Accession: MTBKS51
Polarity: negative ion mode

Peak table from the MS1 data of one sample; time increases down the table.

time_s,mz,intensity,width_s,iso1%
4,134.988,1.3e1,3,-
5,116.932,1.7e1,3,-
5,134.870,6.5e0,7,-
6,162.936,5.1e0,2,-
7,146.937,2.3e1,6,-
8,105.942,4.1e0,3,-
8,178.984,8.1e0,5,-
9,178.980,1.9e1,6,-
9,615.727,4.1e0,4,-
10,116.932,2.2e1,4,-
10,164.896,7.5e0,6,-
11,174.879,1.1e1,4,-
11,134.992,1.1e1,6,-
11,229.023,6.1e0,3,-
12,118.994,1.3e1,6,-
12,263.868,1.0e1,10,-
12,152.908,5.2e0,4,-
12,182.898,9.1e0,3,-
12,101.946,5.1e0,3,-
13,207.918,6.1e0,6,-
14,102.951,3.0e1,28,-
14,117.936,5.1e0,5,-
14,103.924,1.1e1,14,-
14,148.910,5.1e0,4,-
15,183.020,2.1e1,12,-
16,158.900,6.1e0,4,-
16,100.936,5.1e0,4,-
16,229.020,8.1e0,4,-
17,173.876,1.4e1,4,-
17,118.998,1.1e1,6,-
17,180.902,9.1e0,7,-
17,136.912,6.1e0,3,-
18,156.901,1.1e1,3,-
18,150.919,7.1e0,4,-
18,145.934,1.2e1,4,-
19,174.882,9.1e0,6,-
19,101.943,5.1e0,4,-
21,134.879,5.1e0,5,-
22,116.928,1.2e1,5,-
22,164.901,1.0e1,2,-
22,100.937,5.8e0,4,-
23,172.872,7.1e0,3,-
24,176.857,5.1e0,4,-
24,159.906,5.1e0,4,-
26,160.894,7.1e0,6,-
27,178.979,1.2e1,12,-
27,173.868,6.5e0,4,-
28,162.987,1.5e1,8,-
29,117.936,6.1e0,9,-
29,190.931,2.9e1,12,-
29,263.877,6.1e0,3,-
30,148.895,4.3e0,3,-
31,102.952,2.8e1,12,-
31,101.943,5.1e0,3,-
33,146.942,2.0e1,10,-
33,134.866,6.1e0,7,-
35,173.874,1.7e1,8,-
36,145.935,1.0e1,8,-
36,164.907,7.9e0,4,-
36,210.955,6.1e0,6,-
37,217.863,1.1e1,6,-
38,307.857,6.9e0,5,-
39,156.901,6.1e0,4,-
39,206.976,2.8e1,12,-
39,112.985,4.1e0,4,-
40,137.014,4.1e1,5,-
40,178.981,1.9e1,4,-
40,162.985,2.3e1,6,-
40,134.992,1.9e1,6,-
40,118.997,1.3e1,3,-
40,147.892,5.1e0,3,-
42,765.814,2.2e1,2,-
43,1088.809,4.6e1,3,-
43,1004.771,3.3e1,3,-
43,548.852,3.3e1,4,-
43,894.779,2.5e1,2,-
43,701.877,1.7e1,3,-
43,974.817,6.4e1,3,-
43,976.823,5.8e1,3,-
43,842.869,5.6e1,2,-
43,843.857,4.0e1,3,-
43,992.783,3.7e1,3,-
43,847.850,3.2e1,3,-
43,1075.788,2.8e1,2,-
43,879.796,1.7e1,4,-
43,466.869,1.7e1,2,-
44,776.816,4.4e1,4,-
44,427.918,4.4e1,3,-
44,662.840,3.7e1,3,-
44,216.975,2.1e1,4,-
44,102.988,3.9e1,3,-
53,145.067,2.0e1,3,-
54,107.997,5.5e1,5,-
54,135.034,3.3e1,3,-
54,355.095,2.9e1,3,-
54,836.920,4.7e1,4,-
54,299.037,4.4e1,3,-
56,126.910,5.2e1,6,-
56,362.727,4.5e1,4,-
57,1105.187,4.1e1,3,-
